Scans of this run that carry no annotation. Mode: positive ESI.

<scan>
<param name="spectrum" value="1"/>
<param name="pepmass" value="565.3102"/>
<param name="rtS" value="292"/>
<masses>565.311 563.296 441.226 440.225 398.250 397.243 396.237 274.158 273.158 272.155 271.148 262.090 180.103 168.103</masses>
<heights>0.435 0.035 0.092 0.242 0.030 0.111 0.029 0.032 0.162 1.000 0.495 0.098 0.102 0.027</heights>
</scan>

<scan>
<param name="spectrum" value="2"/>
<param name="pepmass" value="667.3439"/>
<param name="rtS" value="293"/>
<masses>635.316 511.230 468.255 467.249 466.240 373.177 344.179 343.171 306.187 305.186 197.128 180.103 168.102 164.074</masses>
<heights>0.324 0.256 0.318 0.775 1.000 0.183 0.160 0.205 0.174 0.287 0.165 0.578 0.175 0.165</heights>
</scan>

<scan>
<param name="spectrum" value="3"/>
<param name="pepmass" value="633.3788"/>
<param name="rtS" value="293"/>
<masses>512.249 511.238 510.230 469.265 468.250 467.249 466.242 345.183 344.178 343.171 181.108 180.105 177.115 133.088</masses>
<heights>0.096 0.047 0.041 0.080 0.030 0.050 0.047 0.032 0.518 1.000 0.029 0.095 0.041 0.067</heights>
</scan>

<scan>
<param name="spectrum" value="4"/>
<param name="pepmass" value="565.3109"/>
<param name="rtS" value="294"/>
<masses>565.311 470.278 442.243 441.223 440.224 439.190 397.245 345.187 273.157 272.156 271.148 262.089 180.104 168.104</masses>
<heights>0.308 0.181 0.335 0.078 0.279 0.088 0.197 0.287 0.190 1.000 0.710 0.226 0.387 0.109</heights>
</scan>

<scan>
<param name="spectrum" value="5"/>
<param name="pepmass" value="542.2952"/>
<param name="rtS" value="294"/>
<masses>542.295 540.231 433.163 417.205 382.216 317.155 305.189 241.116 181.107 180.104 168.104 150.095 136.075 120.083</masses>
<heights>1.000 0.165 0.079 0.090 0.189 0.194 0.080 0.080 0.081 0.533 0.220 0.083 0.097 0.083</heights>
</scan>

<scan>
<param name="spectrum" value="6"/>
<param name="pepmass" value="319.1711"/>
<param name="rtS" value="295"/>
<masses>299.181 286.166 285.165 284.156 283.148 271.147 270.140 269.133 212.132 211.126 198.118 164.073 136.078 126.092</masses>
<heights>0.336 0.207 1.000 0.435 0.300 0.697 0.572 0.322 0.298 0.560 0.337 0.513 0.363 0.278</heights>
</scan>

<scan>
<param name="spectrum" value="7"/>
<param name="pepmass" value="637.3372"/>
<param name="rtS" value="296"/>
<masses>637.335 513.251 512.248 470.269 469.265 346.184 345.182 344.180 343.172 271.148</masses>
<heights>0.312 0.042 0.117 0.056 0.149 0.032 0.244 1.000 0.395 0.022</heights>
</scan>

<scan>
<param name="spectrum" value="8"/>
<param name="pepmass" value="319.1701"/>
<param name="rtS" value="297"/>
<masses>299.177 285.162 284.155 283.146 271.146 270.137 269.130 225.139 211.128 194.120 169.073 164.073 136.077 126.093</masses>
<heights>0.369 1.000 0.523 0.333 0.375 0.455 0.630 0.374 0.687 0.752 0.339 0.311 0.353 0.562</heights>
</scan>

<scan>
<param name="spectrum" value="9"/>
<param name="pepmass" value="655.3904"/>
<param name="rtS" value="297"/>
<masses>652.856 344.179 295.105 287.153 243.131 239.147 199.095 194.122 180.105 177.114 155.072 133.087 131.073 114.105</masses>
<heights>0.185 0.254 0.161 0.182 0.215 0.166 0.190 0.213 0.639 0.240 0.257 1.000 0.214 0.276</heights>
</scan>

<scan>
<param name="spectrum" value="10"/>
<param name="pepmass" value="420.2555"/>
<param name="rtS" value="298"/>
<masses>359.237 295.169 293.191 235.154 234.152 216.141 188.076 180.104 175.133 174.130 168.104 162.130 128.074 108.083</masses>
<heights>0.072 0.122 0.082 0.162 1.000 0.099 0.065 0.130 0.078 0.447 0.174 0.060 0.066 0.062</heights>
</scan>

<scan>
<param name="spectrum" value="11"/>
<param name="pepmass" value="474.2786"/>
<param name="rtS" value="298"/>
<masses>474.277 199.183 183.098 182.095 180.103 170.094 168.104 136.089</masses>
<heights>0.136 0.024 0.102 1.000 0.097 0.060 0.060 0.163</heights>
</scan>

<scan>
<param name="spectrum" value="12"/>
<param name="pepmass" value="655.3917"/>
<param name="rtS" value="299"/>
<masses>653.354 596.206 595.197 510.230 344.173 343.174 329.068 303.178 180.103 177.112 168.104 166.086 133.087 114.103</masses>
<heights>0.320 0.250 0.275 0.230 0.299 0.268 0.276 0.248 0.952 0.365 0.316 0.318 1.000 0.247</heights>
</scan>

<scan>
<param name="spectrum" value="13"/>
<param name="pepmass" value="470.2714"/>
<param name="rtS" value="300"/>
<masses>470.271 347.190 346.188 345.185 344.175 285.163 199.182 182.095 180.104 166.088 156.079 152.072 136.088 126.092</masses>
<heights>0.536 0.067 0.235 1.000 0.087 0.117 0.077 0.133 0.202 0.197 0.055 0.058 0.050 0.081</heights>
</scan>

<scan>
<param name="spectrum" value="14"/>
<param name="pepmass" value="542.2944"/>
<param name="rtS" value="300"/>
<masses>542.295 498.305 442.239 382.218 317.153 299.143 275.180 257.133 251.118 180.105 168.104 150.092 150.058 126.094</masses>
<heights>1.000 0.031 0.049 0.055 0.137 0.032 0.035 0.037 0.041 0.120 0.085 0.032 0.072 0.039</heights>
</scan>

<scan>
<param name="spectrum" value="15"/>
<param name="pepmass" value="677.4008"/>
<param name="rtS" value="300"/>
<masses>675.393 674.859 674.365 331.175 261.140 239.149 199.102 180.104 178.120 177.114 175.097 168.106 137.060 133.087</masses>
<heights>0.193 0.257 0.290 0.212 0.229 0.199 0.220 0.599 0.196 0.673 0.213 0.207 0.220 1.000</heights>
</scan>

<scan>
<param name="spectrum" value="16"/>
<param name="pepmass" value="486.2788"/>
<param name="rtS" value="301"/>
<masses>486.281 484.290 362.191 361.194 360.202 359.202 347.165 345.148 196.110 193.101 182.093 180.104 168.103 110.073</masses>
<heights>0.161 0.188 0.101 0.350 0.232 1.000 0.090 0.117 0.732 0.088 0.083 0.248 0.079 0.124</heights>
</scan>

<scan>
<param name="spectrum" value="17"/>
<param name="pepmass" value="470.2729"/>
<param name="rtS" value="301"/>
<masses>470.272 346.191 346.134 345.186 344.179 343.170 303.176 285.162 180.104 178.088 166.089 156.079 152.072 126.093</masses>
<heights>0.457 0.243 0.092 1.000 0.197 0.052 0.050 0.118 0.143 0.056 0.208 0.073 0.045 0.058</heights>
</scan>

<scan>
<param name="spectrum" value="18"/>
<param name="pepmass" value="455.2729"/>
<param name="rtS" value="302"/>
<masses>455.271 414.303 331.188 330.187 312.175 289.178 288.175 271.148 229.053 180.105 178.088 165.104 163.088 135.095</masses>
<heights>0.173 0.040 0.256 1.000 0.045 0.053 0.244 0.199 0.038 0.102 0.039 0.110 0.037 0.044</heights>
</scan>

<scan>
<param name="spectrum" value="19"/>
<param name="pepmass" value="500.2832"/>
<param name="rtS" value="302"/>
<masses>500.284 498.308 377.207 377.140 376.199 375.198 374.189 358.188 357.188 273.159 196.100 180.105 168.105 126.094</masses>
<heights>0.558 0.032 0.030 0.070 0.240 1.000 0.084 0.063 0.243 0.028 0.098 0.103 0.032 0.050</heights>
</scan>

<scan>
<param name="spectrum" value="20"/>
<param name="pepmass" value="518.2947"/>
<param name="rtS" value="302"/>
<masses>518.292 516.275 305.193 226.117 226.068 217.084 216.083 208.099 182.112 181.106 180.105 168.105 126.092 106.071</masses>
<heights>0.035 0.043 0.062 0.056 0.032 0.042 0.417 0.038 0.031 0.174 1.000 0.072 0.031 0.034</heights>
</scan>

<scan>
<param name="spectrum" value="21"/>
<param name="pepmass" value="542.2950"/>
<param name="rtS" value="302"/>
<masses>542.294 417.208 331.175 250.112 242.106 241.111 240.109 207.130 180.102 168.104 166.085 140.055 126.099 101.063</masses>
<heights>0.214 0.049 0.034 0.035 0.061 0.128 1.000 0.047 0.094 0.057 0.034 0.071 0.031 0.038</heights>
</scan>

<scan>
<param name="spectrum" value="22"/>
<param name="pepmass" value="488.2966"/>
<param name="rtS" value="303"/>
<masses>488.297 197.114 196.112 184.111 180.105 179.103 178.101 168.105 110.073</masses>
<heights>0.168 0.085 1.000 0.065 0.054 0.034 0.271 0.024 0.051</heights>
</scan>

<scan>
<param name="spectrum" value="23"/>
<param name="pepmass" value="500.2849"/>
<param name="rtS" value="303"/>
<masses>500.283 385.221 376.198 375.198 374.190 357.189 343.171 293.187 281.125 260.134 180.105 168.106 166.089 126.092</masses>
<heights>0.517 0.084 0.246 1.000 0.092 0.125 0.121 0.071 0.075 0.317 0.274 0.075 0.082 0.086</heights>
</scan>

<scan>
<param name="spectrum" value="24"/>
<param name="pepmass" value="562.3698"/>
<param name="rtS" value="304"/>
<masses>543.279 437.187 407.171 323.168 237.126 229.052 214.165 213.165 185.167 185.132 180.104 166.088 157.136 126.095</masses>
<heights>0.234 0.226 0.222 0.313 0.208 0.288 0.244 1.000 0.812 0.268 0.459 0.322 0.271 0.244</heights>
</scan>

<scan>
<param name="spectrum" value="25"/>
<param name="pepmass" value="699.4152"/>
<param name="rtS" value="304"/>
<masses>697.371 696.881 381.209 321.185 303.175 293.192 256.122 196.102 180.104 178.089 177.114 168.102 137.062 133.089</masses>
<heights>0.206 0.201 0.415 0.186 0.265 0.166 0.320 0.202 0.508 0.184 0.416 0.164 0.322 1.000</heights>
</scan>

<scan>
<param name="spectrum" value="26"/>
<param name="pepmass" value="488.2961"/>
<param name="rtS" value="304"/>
<masses>488.296 197.114 196.112 184.111 180.105 179.103 178.101 168.105 110.073</masses>
<heights>0.148 0.106 1.000 0.072 0.104 0.029 0.322 0.039 0.069</heights>
</scan>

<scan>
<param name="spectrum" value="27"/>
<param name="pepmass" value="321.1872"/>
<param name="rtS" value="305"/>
<masses>275.179 233.168 196.099 194.122 178.089 169.106 168.105 151.096 150.094 137.080 136.078 134.100 126.093 108.083</masses>
<heights>0.091 0.080 0.232 0.063 0.369 0.070 0.588 0.105 1.000 0.089 0.667 0.077 0.138 0.818</heights>
</scan>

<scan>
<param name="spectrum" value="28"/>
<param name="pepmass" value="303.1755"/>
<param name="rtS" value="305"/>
<masses>245.171 242.158 194.090 181.109 180.105 173.137 166.089 138.094 136.076 134.095 126.093 124.078 120.085 108.082</masses>
<heights>0.086 0.094 0.137 0.089 1.000 0.130 0.084 0.380 0.106 0.140 0.090 0.140 0.172 0.192</heights>
</scan>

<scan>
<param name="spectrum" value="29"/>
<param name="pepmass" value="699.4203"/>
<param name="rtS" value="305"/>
<masses>697.353 419.225 343.168 321.187 303.179 293.196 181.106 180.105 178.089 177.115 168.104 155.073 153.053 133.089</masses>
<heights>0.295 0.239 0.326 0.458 0.242 0.269 0.318 0.851 0.262 1.000 0.505 0.484 0.242 0.974</heights>
</scan>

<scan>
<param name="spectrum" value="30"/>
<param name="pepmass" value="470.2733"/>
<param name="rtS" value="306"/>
<masses>470.273 347.189 346.190 345.187 344.177 303.175 285.164 272.155 199.184 194.083 180.105 178.090 166.088 126.093</masses>
<heights>0.405 0.034 0.235 1.000 0.081 0.032 0.046 0.033 0.021 0.023 0.071 0.035 0.126 0.047</heights>
</scan>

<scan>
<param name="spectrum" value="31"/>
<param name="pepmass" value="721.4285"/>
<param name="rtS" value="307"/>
<masses>719.360 718.401 473.224 472.214 420.195 419.187 243.131 199.101 195.121 180.106 177.115 168.103 133.088 131.070</masses>
<heights>0.220 0.277 0.302 0.308 0.285 0.422 0.290 0.369 0.232 0.589 0.571 0.220 1.000 0.266</heights>
</scan>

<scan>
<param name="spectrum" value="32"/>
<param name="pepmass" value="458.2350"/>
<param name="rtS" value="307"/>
<masses>333.147 330.190 313.133 313.084 296.097 295.075 257.085 229.090 181.108 180.104 168.103 166.090 135.048 107.051</masses>
<heights>0.261 0.316 0.234 0.238 0.233 0.319 0.230 0.234 0.365 1.000 0.487 0.291 0.221 0.248</heights>
</scan>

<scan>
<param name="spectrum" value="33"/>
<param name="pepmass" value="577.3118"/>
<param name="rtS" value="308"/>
<masses>577.304 575.312 454.215 453.209 377.120 299.179 293.192 263.106 231.051 181.104 180.103 168.103 167.087 126.093</masses>
<heights>0.153 0.178 0.154 0.168 0.165 0.150 0.146 0.148 0.166 0.170 1.000 0.213 0.167 0.164</heights>
</scan>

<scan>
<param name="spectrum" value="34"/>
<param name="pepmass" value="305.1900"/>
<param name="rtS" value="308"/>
<masses>180.103 168.104 166.087 162.096 152.073 145.099 138.093 136.078 126.093 122.100 121.091 120.084 107.092 107.051</masses>
<heights>1.000 0.101 0.175 0.094 0.225 0.118 0.141 0.119 0.097 0.084 0.095 0.111 0.103 0.090</heights>
</scan>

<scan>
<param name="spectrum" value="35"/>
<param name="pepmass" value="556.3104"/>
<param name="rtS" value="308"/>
<masses>556.310 554.286 456.257 431.222 331.168 265.132 227.176 180.104 168.104 164.073 159.091 150.092 120.082 108.086</masses>
<heights>1.000 0.080 0.062 0.048 0.123 0.092 0.046 0.224 0.070 0.078 0.052 0.050 0.059 0.049</heights>
</scan>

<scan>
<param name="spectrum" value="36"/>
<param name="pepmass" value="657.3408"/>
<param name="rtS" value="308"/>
<masses>657.341 534.250 533.262 532.256 471.273 470.272 346.192 345.185 343.172 295.168 180.105 170.066 168.103 166.087</masses>
<heights>1.000 0.137 0.142 0.539 0.179 0.900 0.169 0.820 0.093 0.099 0.314 0.211 0.107 0.141</heights>
</scan>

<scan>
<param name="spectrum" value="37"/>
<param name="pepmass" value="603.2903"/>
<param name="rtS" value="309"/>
<masses>301.123 299.119 298.115 281.163 224.096 215.059 209.129 181.108 180.104 168.103 166.088 155.077 137.062 120.083</masses>
<heights>0.285 0.234 0.666 0.248 0.223 0.293 0.220 0.347 1.000 0.274 0.280 0.218 0.344 0.348</heights>
</scan>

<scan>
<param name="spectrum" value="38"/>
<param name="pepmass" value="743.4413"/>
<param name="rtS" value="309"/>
<masses>741.258 345.184 305.162 292.136 181.101 180.103 177.114 173.128 168.103 163.040 155.071 137.059 136.078 133.088</masses>
<heights>0.228 0.223 0.248 0.327 0.447 0.438 0.532 0.292 0.395 0.230 0.377 0.297 0.468 1.000</heights>
</scan>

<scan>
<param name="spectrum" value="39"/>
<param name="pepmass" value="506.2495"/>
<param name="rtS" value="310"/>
<masses>211.131 210.125 204.064 203.069 202.067 196.090 181.109 180.104 168.105 156.061 138.093 137.062 133.101 126.094</masses>
<heights>0.043 0.058 0.049 0.081 1.000 0.038 0.069 0.651 0.070 0.151 0.039 0.032 0.038 0.053</heights>
</scan>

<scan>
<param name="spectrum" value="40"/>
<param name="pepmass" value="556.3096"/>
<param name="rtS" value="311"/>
<masses>556.312 456.263 396.234 332.174 331.171 271.147 265.136 254.123 181.105 180.104 168.105 166.089 164.074 150.093</masses>
<heights>1.000 0.062 0.079 0.078 0.187 0.071 0.122 0.217 0.056 0.276 0.182 0.082 0.115 0.096</heights>
</scan>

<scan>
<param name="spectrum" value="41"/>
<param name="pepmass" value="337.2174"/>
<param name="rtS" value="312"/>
<masses>247.185 212.131 210.115 194.120 182.118 180.105 176.110 153.111 152.109 150.094 148.114 136.078 134.100 122.099</masses>
<heights>0.125 0.546 0.337 1.000 0.141 0.151 0.189 0.139 0.845 0.182 0.135 0.159 0.370 0.503</heights>
</scan>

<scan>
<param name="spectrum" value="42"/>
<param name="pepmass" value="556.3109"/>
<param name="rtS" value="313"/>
<masses>556.312 456.257 332.177 331.171 271.147 265.132 255.126 254.124 180.105 168.104 166.088 164.074 150.094 136.079</masses>
<heights>1.000 0.093 0.046 0.123 0.038 0.063 0.046 0.238 0.136 0.094 0.077 0.095 0.070 0.039</heights>
</scan>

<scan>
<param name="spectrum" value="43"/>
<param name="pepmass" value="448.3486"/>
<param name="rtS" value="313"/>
<masses>448.348 432.342 431.341 430.339 316.127 273.225 271.207 255.211 206.084 180.103 168.103 161.134 156.107 120.080</masses>
<heights>0.215 0.097 0.334 1.000 0.130 0.313 0.100 0.160 0.106 0.278 0.159 0.288 0.102 0.116</heights>
</scan>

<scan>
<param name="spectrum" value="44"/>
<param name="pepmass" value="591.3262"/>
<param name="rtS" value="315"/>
<masses>591.328 467.245 466.241 423.255 421.242 345.185 343.169 316.123 299.176 298.172 297.165 272.156 271.145 180.103</masses>
<heights>0.998 0.385 0.731 0.105 0.097 0.101 0.187 0.102 0.192 1.000 0.379 0.328 0.101 0.441</heights>
</scan>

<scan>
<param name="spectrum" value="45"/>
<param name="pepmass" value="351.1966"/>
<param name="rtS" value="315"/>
<masses>247.182 226.109 183.122 182.119 180.104 166.088 164.109 148.074 143.086 138.094 126.094 123.101 122.098 119.084</masses>
<heights>0.288 0.136 0.181 1.000 0.658 0.538 0.250 0.178 0.153 0.239 0.157 0.150 0.741 0.136</heights>
</scan>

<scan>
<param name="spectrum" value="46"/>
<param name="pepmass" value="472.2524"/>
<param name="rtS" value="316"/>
<masses>348.169 347.166 304.178 303.175 181.108 180.105 168.068 124.078</masses>
<heights>0.040 0.161 0.040 0.188 0.113 1.000 0.073 0.046</heights>
</scan>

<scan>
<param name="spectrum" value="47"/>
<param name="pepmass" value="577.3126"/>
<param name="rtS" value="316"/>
<masses>577.311 454.231 453.229 452.226 314.163 313.158 312.148 311.144 288.145 287.143 166.088 164.073 148.078 140.072</masses>
<heights>0.132 0.063 0.328 0.897 0.115 0.431 0.389 1.000 0.064 0.333 0.102 0.334 0.233 0.276</heights>
</scan>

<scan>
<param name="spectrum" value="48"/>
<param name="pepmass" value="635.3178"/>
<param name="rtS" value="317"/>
<masses>635.317 513.231 512.236 511.234 510.232 469.265 450.209 359.131 345.180 344.177 344.140 343.133 180.103 126.092</masses>
<heights>0.308 0.027 0.076 0.318 1.000 0.023 0.032 0.031 0.023 0.104 0.074 0.298 0.056 0.024</heights>
</scan>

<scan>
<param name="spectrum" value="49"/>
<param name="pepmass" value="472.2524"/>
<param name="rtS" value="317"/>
<masses>348.169 347.165 304.178 303.175 181.108 180.105 168.104 168.067 124.078</masses>
<heights>0.028 0.151 0.023 0.152 0.115 1.000 0.061 0.084 0.041</heights>
</scan>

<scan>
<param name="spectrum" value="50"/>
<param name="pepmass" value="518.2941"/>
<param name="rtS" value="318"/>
<masses>501.285 500.283 398.347 376.200 375.197 374.189 357.186 315.173 303.175 210.117 196.100 180.104 168.103 166.088</masses>
<heights>0.369 1.000 0.063 0.194 0.845 0.079 0.176 0.091 0.137 0.072 0.093 0.335 0.065 0.266</heights>
</scan>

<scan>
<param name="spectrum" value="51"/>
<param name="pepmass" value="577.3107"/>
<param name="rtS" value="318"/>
<masses>454.208 453.228 452.224 314.164 313.157 312.150 311.144 287.142 283.134 180.104 166.089 164.072 148.078 140.073</masses>
<heights>0.237 0.340 1.000 0.169 0.466 0.408 0.890 0.501 0.229 0.484 0.193 0.466 0.430 0.263</heights>
</scan>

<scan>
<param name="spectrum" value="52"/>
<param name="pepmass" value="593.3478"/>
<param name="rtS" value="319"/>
<masses>593.347 471.277 470.275 469.266 468.259 346.188 345.186 344.182 343.173 325.159 285.165 271.148 180.104 166.089</masses>
<heights>0.426 0.110 0.713 0.263 0.268 0.076 0.592 1.000 0.722 0.025 0.037 0.026 0.023 0.025</heights>
</scan>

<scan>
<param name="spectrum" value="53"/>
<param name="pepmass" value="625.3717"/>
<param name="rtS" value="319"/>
<masses>595.351 594.347 593.345 470.265 469.262 468.259 466.241 345.182 344.179 343.171 329.155 302.162 301.159 180.105</masses>
<heights>0.053 0.299 0.745 0.079 0.408 1.000 0.063 0.137 0.462 0.187 0.076 0.048 0.170 0.085</heights>
</scan>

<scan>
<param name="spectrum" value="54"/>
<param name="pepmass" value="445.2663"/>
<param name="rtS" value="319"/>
<masses>431.343 430.338 428.322 303.148 273.225 180.105 168.103 161.137 150.093 142.089 137.066 132.080 128.069 108.083</masses>
<heights>0.093 1.000 0.072 0.086 0.110 0.105 0.326 0.088 0.099 0.071 0.075 0.092 0.091 0.080</heights>
</scan>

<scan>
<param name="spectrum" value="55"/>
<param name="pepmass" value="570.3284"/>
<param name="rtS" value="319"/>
<masses>570.328 568.318 567.369 470.273 447.139 317.190 279.145 278.143 266.142 211.149 181.110 180.105 178.088 168.105</masses>
<heights>1.000 0.074 0.070 0.096 0.092 0.082 0.080 0.270 0.081 0.070 0.066 0.427 0.243 0.150</heights>
</scan>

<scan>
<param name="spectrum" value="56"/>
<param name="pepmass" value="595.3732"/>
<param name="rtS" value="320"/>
<masses>595.367 593.346 472.282 471.281 470.281 469.266 346.193 345.191 344.181 343.173 303.177 180.105 166.090 126.094</masses>
<heights>0.783 0.129 0.151 0.872 1.000 0.078 0.421 0.812 0.612 0.208 0.072 0.101 0.195 0.098</heights>
</scan>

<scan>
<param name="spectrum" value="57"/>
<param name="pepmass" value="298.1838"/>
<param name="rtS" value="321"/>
<masses>286.168 285.165 272.157 271.150 225.143 213.142 212.134 211.128 180.106 178.089 166.090 152.074 126.095 124.078</masses>
<heights>0.281 1.000 0.328 0.302 0.299 0.380 0.369 0.385 0.363 0.282 0.642 0.300 0.344 0.322</heights>
</scan>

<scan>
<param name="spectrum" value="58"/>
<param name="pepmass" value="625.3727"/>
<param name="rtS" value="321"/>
<masses>595.355 594.349 593.346 470.267 469.262 468.259 466.243 345.184 344.179 343.171 329.154 301.163 289.161 180.105</masses>
<heights>0.053 0.323 0.722 0.124 0.346 1.000 0.065 0.100 0.496 0.167 0.087 0.234 0.054 0.196</heights>
</scan>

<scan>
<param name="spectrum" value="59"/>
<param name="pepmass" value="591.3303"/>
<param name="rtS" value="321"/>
<masses>471.279 470.990 470.280 469.268 468.259 345.191 344.181 343.173 327.177 303.177 285.166 180.106 166.090 126.094</masses>
<heights>0.027 0.021 1.000 0.046 0.047 0.761 0.340 0.132 0.021 0.036 0.026 0.048 0.091 0.045</heights>
</scan>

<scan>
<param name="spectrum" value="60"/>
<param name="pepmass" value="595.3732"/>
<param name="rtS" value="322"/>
<masses>595.367 472.281 471.281 470.993 470.281 347.193 346.192 345.191 344.180 343.172 303.176 180.105 166.090 126.094</masses>
<heights>0.778 0.177 0.853 0.067 1.000 0.059 0.441 0.813 0.162 0.051 0.069 0.102 0.217 0.095</heights>
</scan>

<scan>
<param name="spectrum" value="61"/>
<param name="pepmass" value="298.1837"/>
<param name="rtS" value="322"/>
<masses>286.168 285.164 272.155 271.151 225.143 213.141 212.133 211.126 180.104 178.089 166.090 152.074 126.094 124.078</masses>
<heights>0.161 1.000 0.311 0.236 0.327 0.370 0.311 0.235 0.300 0.206 0.667 0.292 0.359 0.212</heights>
</scan>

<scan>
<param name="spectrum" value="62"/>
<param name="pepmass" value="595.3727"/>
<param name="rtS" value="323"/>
<masses>595.366 472.281 471.280 470.991 470.280 347.193 346.192 345.191 344.179 343.171 303.176 180.105 166.089 126.094</masses>
<heights>0.749 0.127 0.833 0.046 1.000 0.045 0.392 0.812 0.142 0.040 0.060 0.094 0.190 0.084</heights>
</scan>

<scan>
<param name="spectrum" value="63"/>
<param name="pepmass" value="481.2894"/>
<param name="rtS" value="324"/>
<masses>385.244 375.260 339.237 327.202 315.237 309.191 243.142 233.157 187.151 173.135 171.119 161.135 159.120 145.104</masses>
<heights>0.525 0.499 0.512 0.541 1.000 0.691 0.627 0.482 0.626 0.464 0.467 0.474 0.496 0.413</heights>
</scan>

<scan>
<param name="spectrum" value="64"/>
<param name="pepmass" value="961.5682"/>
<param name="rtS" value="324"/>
<masses>482.293 481.290 446.271 445.267 427.255 405.235 403.255 387.224 385.244 376.263 375.260 369.214 357.249 315.238</masses>
<heights>0.295 1.000 0.189 0.600 0.256 0.272 0.227 0.441 0.257 0.204 0.779 0.311 0.198 0.432</heights>
</scan>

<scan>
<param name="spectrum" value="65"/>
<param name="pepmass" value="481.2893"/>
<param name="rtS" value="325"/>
<masses>385.244 375.261 369.212 327.201 315.238 309.190 243.142 233.157 227.146 187.151 173.135 171.119 161.135 145.103</masses>
<heights>0.495 0.562 0.428 0.468 1.000 0.620 0.633 0.550 0.525 0.615 0.572 0.410 0.491 0.460</heights>
</scan>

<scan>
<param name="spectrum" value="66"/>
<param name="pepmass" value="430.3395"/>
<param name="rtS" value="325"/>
<masses>430.339 345.177 285.122 273.222 255.212 244.098 230.124 193.126 180.102 168.105 168.071 161.135 128.072 125.099</masses>
<heights>1.000 0.073 0.079 0.083 0.090 0.068 0.085 0.081 0.083 0.076 0.070 0.068 0.189 0.077</heights>
</scan>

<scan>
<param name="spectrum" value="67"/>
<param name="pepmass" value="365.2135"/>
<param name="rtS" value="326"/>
<masses>305.192 287.179 241.129 240.162 240.127 222.114 181.108 180.105 163.096 162.094 138.098 134.098 126.093 108.083</masses>
<heights>0.066 0.040 0.063 0.047 0.438 0.143 0.105 1.000 0.032 0.182 0.042 0.078 0.043 0.047</heights>
</scan>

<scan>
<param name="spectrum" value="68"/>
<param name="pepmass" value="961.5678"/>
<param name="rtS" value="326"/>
<masses>482.291 481.289 463.270 446.271 445.267 387.226 385.246 375.258 369.207 367.229 315.237 305.191 180.109 155.071</masses>
<heights>0.442 1.000 0.462 0.364 0.434 0.319 0.258 0.658 0.265 0.269 0.646 0.406 0.426 0.335</heights>
</scan>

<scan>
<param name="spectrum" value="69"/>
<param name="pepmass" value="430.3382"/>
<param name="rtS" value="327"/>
<masses>430.339 414.344 414.264 389.198 304.118 274.112 273.227 180.103 168.103 161.137 161.096 159.097 150.093 126.093</masses>
<heights>0.850 0.232 0.285 1.000 0.220 0.198 0.324 0.329 0.191 0.204 0.203 0.232 0.202 0.218</heights>
</scan>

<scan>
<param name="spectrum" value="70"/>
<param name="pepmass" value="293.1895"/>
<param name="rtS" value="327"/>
<masses>275.221 274.220 247.229 246.231 218.079 193.086 192.178 176.143 173.136 167.088 149.051 121.047 120.085 108.081</masses>
<heights>0.638 1.000 0.525 0.782 0.648 0.470 0.470 0.549 0.475 0.530 0.426 0.411 0.436 0.658</heights>
</scan>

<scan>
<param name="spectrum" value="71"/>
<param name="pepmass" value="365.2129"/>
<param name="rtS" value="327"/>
<masses>305.187 241.129 240.125 222.117 180.104 168.105 162.092 151.132 150.091 138.090 134.096 132.081 126.092 125.124</masses>
<heights>0.101 0.109 0.315 0.139 1.000 0.106 0.195 0.090 0.121 0.096 0.089 0.096 0.164 0.090</heights>
</scan>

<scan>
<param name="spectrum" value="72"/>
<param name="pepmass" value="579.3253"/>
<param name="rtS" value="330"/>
<masses>579.327 455.243 454.239 452.222 314.165 313.158 311.142 299.142 288.149 287.142 180.103 164.073 148.077 140.072</masses>
<heights>0.258 0.214 0.553 0.220 0.874 0.799 0.337 0.217 0.182 1.000 0.314 0.186 0.887 0.870</heights>
</scan>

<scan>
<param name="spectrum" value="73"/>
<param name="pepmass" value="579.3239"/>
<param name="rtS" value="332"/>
<masses>577.333 454.239 452.224 315.172 314.166 313.158 311.141 287.143 180.103 168.104 164.074 148.077 140.072 122.061</masses>
<heights>0.444 0.470 0.402 0.275 0.873 0.818 0.529 0.914 1.000 0.252 0.366 0.872 0.534 0.254</heights>
</scan>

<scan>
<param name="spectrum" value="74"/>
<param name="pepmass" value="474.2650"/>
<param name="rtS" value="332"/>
<masses>350.152 347.167 305.188 303.176 294.195 293.192 181.107 181.053 180.104 168.105 150.094 139.042 126.091 108.081</masses>
<heights>0.048 0.046 0.030 0.049 0.031 0.055 0.109 0.035 1.000 0.212 0.030 0.040 0.032 0.044</heights>
</scan>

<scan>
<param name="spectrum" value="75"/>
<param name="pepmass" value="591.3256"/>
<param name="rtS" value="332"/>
<masses>470.272 469.262 468.256 345.186 344.178 343.170 303.173 300.186 299.180 180.103 166.088 126.093</masses>
<heights>1.000 0.079 0.079 0.593 0.394 0.172 0.022 0.037 0.026 0.041 0.055 0.027</heights>
</scan>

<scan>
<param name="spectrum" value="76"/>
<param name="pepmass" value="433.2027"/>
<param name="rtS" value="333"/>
<masses>431.341 430.330 398.237 314.149 228.110 180.103 171.059 168.102 166.088 139.040 137.058 133.063 132.014 120.082</masses>
<heights>0.467 0.437 0.533 0.431 0.420 0.824 0.808 1.000 0.555 0.415 0.423 0.417 0.643 0.439</heights>
</scan>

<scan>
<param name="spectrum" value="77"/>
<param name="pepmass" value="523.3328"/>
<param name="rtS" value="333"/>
<masses>523.335 521.322 399.252 398.247 297.123 295.126 274.166 273.163 272.155 271.151 180.103 166.090 156.075 126.092</masses>
<heights>0.537 0.096 0.198 0.994 0.077 0.070 0.184 1.000 0.183 0.070 0.368 0.164 0.093 0.085</heights>
</scan>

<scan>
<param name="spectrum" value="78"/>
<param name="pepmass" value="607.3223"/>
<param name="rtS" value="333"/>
<masses>484.253 482.236 359.185 358.178 315.139 304.176 303.174 301.158 287.138 257.170 180.103 168.106 166.089 120.079</masses>
<heights>0.112 0.129 0.279 0.411 0.122 0.100 0.407 0.239 0.112 0.099 1.000 0.091 0.093 0.090</heights>
</scan>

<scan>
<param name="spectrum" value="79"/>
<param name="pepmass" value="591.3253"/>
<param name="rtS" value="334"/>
<masses>591.325 470.272 469.262 468.253 467.247 423.255 345.186 344.177 343.170 300.183 299.179 180.103 166.088 126.092</masses>
<heights>0.063 1.000 0.022 0.023 0.021 0.023 0.632 0.153 0.061 0.109 0.463 0.033 0.060 0.027</heights>
</scan>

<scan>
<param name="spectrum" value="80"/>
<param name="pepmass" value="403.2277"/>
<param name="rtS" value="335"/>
<masses>293.188 278.143 276.125 275.176 259.122 258.114 218.120 180.106 168.103 167.095 166.087 150.094 126.092 108.083</masses>
<heights>0.220 0.454 0.220 0.193 0.655 0.261 0.510 0.407 0.931 0.329 1.000 0.300 0.187 0.256</heights>
</scan>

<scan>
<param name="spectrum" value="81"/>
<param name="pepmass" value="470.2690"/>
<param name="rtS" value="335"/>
<masses>347.165 345.169 339.197 327.139 324.135 314.121 303.171 293.184 199.149 180.104 168.105 166.086 131.092 130.090</masses>
<heights>0.163 0.097 0.094 0.090 0.080 0.085 0.097 0.099 0.093 1.000 0.207 0.107 0.104 0.096</heights>
</scan>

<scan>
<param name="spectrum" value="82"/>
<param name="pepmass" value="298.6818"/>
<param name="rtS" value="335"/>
<masses>285.162 272.151 271.142 270.138 225.142 213.138 211.126 180.102 178.087 166.087 152.070 134.098 126.093 124.077</masses>
<heights>1.000 0.276 0.340 0.278 0.354 0.443 0.379 0.267 0.292 0.622 0.319 0.284 0.481 0.260</heights>
</scan>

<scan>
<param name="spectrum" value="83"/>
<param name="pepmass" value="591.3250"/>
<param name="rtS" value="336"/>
<masses>591.324 470.271 467.244 466.236 423.254 422.246 345.185 344.177 343.168 301.186 300.183 299.179 180.104 166.087</masses>
<heights>0.101 0.938 0.038 0.036 0.063 0.038 0.662 0.119 0.050 0.035 0.324 1.000 0.041 0.052</heights>
</scan>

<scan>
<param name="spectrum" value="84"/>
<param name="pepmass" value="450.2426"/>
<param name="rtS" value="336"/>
<masses>432.340 431.339 430.336 406.310 328.140 327.137 326.162 325.158 310.134 309.129 255.211 180.103 128.072 110.072</masses>
<heights>0.066 0.219 0.719 0.074 0.066 0.467 0.186 1.000 0.064 0.068 0.059 0.067 0.082 0.089</heights>
</scan>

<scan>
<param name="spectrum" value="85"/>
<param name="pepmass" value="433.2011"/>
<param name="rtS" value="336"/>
<masses>290.108 258.107 249.070 204.103 182.122 180.104 168.102 166.086 160.073 157.102 133.067 126.091 124.041 110.061</masses>
<heights>0.185 0.180 0.382 0.250 0.175 1.000 0.352 0.300 0.172 0.193 0.204 0.208 0.174 0.197</heights>
</scan>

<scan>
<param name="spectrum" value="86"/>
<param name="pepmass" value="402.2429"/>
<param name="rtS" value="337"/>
<masses>388.223 387.211 386.210 374.204 341.188 325.194 259.142 257.130 195.112 180.103 168.103 166.087 126.091 108.084</masses>
<heights>0.235 0.486 0.565 0.323 0.449 0.198 0.372 0.253 0.306 1.000 0.470 0.436 0.319 0.469</heights>
</scan>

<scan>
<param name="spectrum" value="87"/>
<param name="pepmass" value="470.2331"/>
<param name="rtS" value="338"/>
<masses>470.236 347.154 346.151 345.148 327.138 317.153 180.102 168.102 162.091</masses>
<heights>0.023 0.037 0.228 1.000 0.033 0.043 0.136 0.031 0.021</heights>
</scan>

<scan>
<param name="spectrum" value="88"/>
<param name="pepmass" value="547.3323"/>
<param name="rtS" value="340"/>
<masses>547.332 423.248 422.245 421.235 299.172 298.169 297.161 272.153 271.148 254.139 181.108 180.102 168.104 126.089</masses>
<heights>0.553 0.328 0.451 0.228 0.165 0.863 0.244 0.380 0.139 0.139 0.177 1.000 0.130 0.237</heights>
</scan>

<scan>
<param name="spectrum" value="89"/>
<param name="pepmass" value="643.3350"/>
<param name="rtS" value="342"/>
<masses>501.230 488.685 484.246 454.234 330.187 329.189 304.172 303.171 293.185 193.134 180.102 168.104 166.087 126.091</masses>
<heights>0.249 0.207 0.220 0.248 0.224 0.354 0.269 0.569 0.211 0.205 1.000 0.583 0.299 0.291</heights>
</scan>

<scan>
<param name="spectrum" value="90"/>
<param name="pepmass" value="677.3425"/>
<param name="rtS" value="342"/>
<masses>518.247 500.237 388.187 354.161 347.161 345.146 329.186 326.246 324.108 273.159 213.162 185.167 182.119 180.103</masses>
<heights>0.249 0.241 0.242 0.232 0.246 0.402 0.344 0.346 0.362 0.231 0.556 0.320 0.291 1.000</heights>
</scan>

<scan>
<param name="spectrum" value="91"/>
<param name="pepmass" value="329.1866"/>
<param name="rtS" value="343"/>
<masses>329.187 257.155 247.181 239.079 238.071 221.065 220.066 204.101 184.064 183.123 182.120 166.049 150.089 148.074</masses>
<heights>1.000 0.047 0.072 0.051 0.110 0.077 0.078 0.090 0.048 0.051 0.075 0.050 0.048 0.172</heights>
</scan>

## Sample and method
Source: Homo sapiens
Instrument: maXis
Study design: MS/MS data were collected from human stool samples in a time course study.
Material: stool
Method: maXis instrument, MS/MS
Data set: Human Stool Study from Human Stool
